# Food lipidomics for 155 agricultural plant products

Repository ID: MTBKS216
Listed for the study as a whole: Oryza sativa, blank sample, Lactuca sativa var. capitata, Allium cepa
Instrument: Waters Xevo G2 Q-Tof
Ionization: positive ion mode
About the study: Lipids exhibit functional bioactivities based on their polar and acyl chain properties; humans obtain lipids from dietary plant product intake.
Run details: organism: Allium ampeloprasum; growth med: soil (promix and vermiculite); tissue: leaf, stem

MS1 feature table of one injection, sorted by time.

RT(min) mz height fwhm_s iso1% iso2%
6.55 673.4751 3.6e2 7 - -
6.56 149.0235 9.4e2 7 - -
6.56 338.3434 7.6e2 8 - -
6.56 147.9299 6.3e2 2 - -
6.56 716.5164 5.6e2 10 - -
6.56 948.7727 3.1e2 9 - -
6.57 844.6010 6.9e2 6 - -
6.57 897.6968 2.9e2 3 - -
6.58 279.1586 5.1e2 9 - -
6.58 781.5323 4.0e2 4 - -
6.58 873.7171 8.1e2 6 - -
6.58 190.9579 8.1e2 5 - -
6.58 703.6616 5.0e2 5 - -
6.58 465.4626 4.6e2 3 - -
6.58 425.7992 3.8e2 6 - -
6.58 726.6328 3.5e2 4 - -
6.58 846.6919 3.4e2 3 - -
6.58 255.2113 2.8e2 4 - -
6.58 604.5661 2.8e2 5 - -
6.59 908.5102 5.7e2 4 - -
6.59 1032.8043 4.4e2 4 - -
6.60 1462.9844 1.4e3 6 93 -
6.60 895.5464 6.7e2 6 - -
6.60 338.3382 4.9e2 3 - -
6.60 715.5119 4.2e2 4 - -
6.60 1032.8245 3.5e2 6 - -
6.61 147.9333 9.7e2 9 - -
6.61 784.5649 8.3e2 6 - -
6.61 721.6647 4.6e2 7 - -
6.61 823.6675 3.3e2 5 - -
6.61 781.6629 3.0e2 5 - -
6.62 872.7163 1.4e3 8 - -
6.62 429.3275 9.0e2 3 27 -
6.62 688.4903 7.5e2 7 - -
6.62 780.5267 6.9e2 7 - -
6.62 723.6683 5.2e2 4 - -
6.62 882.6474 5.1e2 4 - -
6.62 845.6062 3.3e2 3 - -
6.62 792.5583 3.0e2 8 - -
6.62 916.7704 2.9e2 4 - -
6.62 569.4377 2.8e2 3 - -
6.62 781.0497 2.7e2 7 - -
6.63 1464.9596 6.5e2 7 51 -
6.63 983.8257 5.8e2 6 - -
6.63 1446.9361 5.6e2 6 - -
6.63 1058.8216 5.4e2 8 76 43
6.63 705.6742 5.0e2 4 - -
6.63 885.7137 4.1e2 6 - -
6.63 894.6098 3.4e2 3 - -
6.63 896.7420 2.8e2 6 - -
6.64 863.7512 1.0e3 2 - -
6.64 866.6809 9.2e2 7 52 -
6.64 1445.9563 5.7e2 6 - -
6.64 749.6330 5.3e2 4 - -
6.64 633.6154 4.9e2 6 - -
6.64 910.7543 4.6e2 4 - -
6.64 902.7829 4.0e2 5 - -
6.64 874.7519 3.5e2 3 - -
6.65 414.3053 6.6e2 3 - -
6.65 881.6577 6.4e2 7 - -
6.65 908.5274 5.7e2 5 - -
6.65 710.6690 4.0e2 3 - -
6.66 930.6429 3.1e2 3 - -
6.66 691.5170 3.0e2 4 - -
6.66 171.1508 2.9e2 5 - -
6.67 170.1315 1.1e3 6 - -
6.67 167.0321 7.7e2 3 - -
6.67 738.6830 5.5e2 4 - -
6.67 760.5600 4.3e2 3 - -
6.67 783.5565 7.1e2 3 - -
6.67 688.5043 4.8e2 3 - -
6.67 543.4858 4.0e2 4 - -
6.67 781.5780 3.5e2 6 - -
6.68 872.7027 8.7e2 3 - -
6.68 924.7044 4.1e2 1 - -
6.69 149.9310 9.5e2 53 - -
6.69 1464.9854 6.4e2 3 - -
6.69 689.4864 5.3e2 2 - -
6.69 982.8408 5.1e2 8 - -
6.69 888.7194 3.4e2 3 - -
6.69 909.5104 3.2e2 4 - -
6.69 948.7502 2.9e2 4 - -
6.69 929.6201 5.7e2 4 65 -
6.69 716.5198 5.6e2 2 - -
6.69 756.5571 5.1e2 5 - -
6.69 437.4842 4.6e2 4 - -
6.69 507.5268 4.4e2 2 - -
6.69 896.7093 4.2e2 4 - -
6.70 928.7975 5.5e2 3 - -
6.70 338.3406 4.1e2 5 - -
6.70 887.7570 8.8e2 2 - -
6.70 852.6225 8.0e2 4 - -
6.70 929.7952 7.5e2 2 - -
6.70 930.7855 7.4e2 2 - -
6.70 596.5952 5.5e2 4 - -
6.70 786.5990 3.9e2 4 - -
6.70 910.7661 3.6e2 4 - -
6.70 581.4724 2.8e2 8 - -
6.70 858.6246 2.7e2 3 - -
6.71 690.4908 1.0e3 2 - -
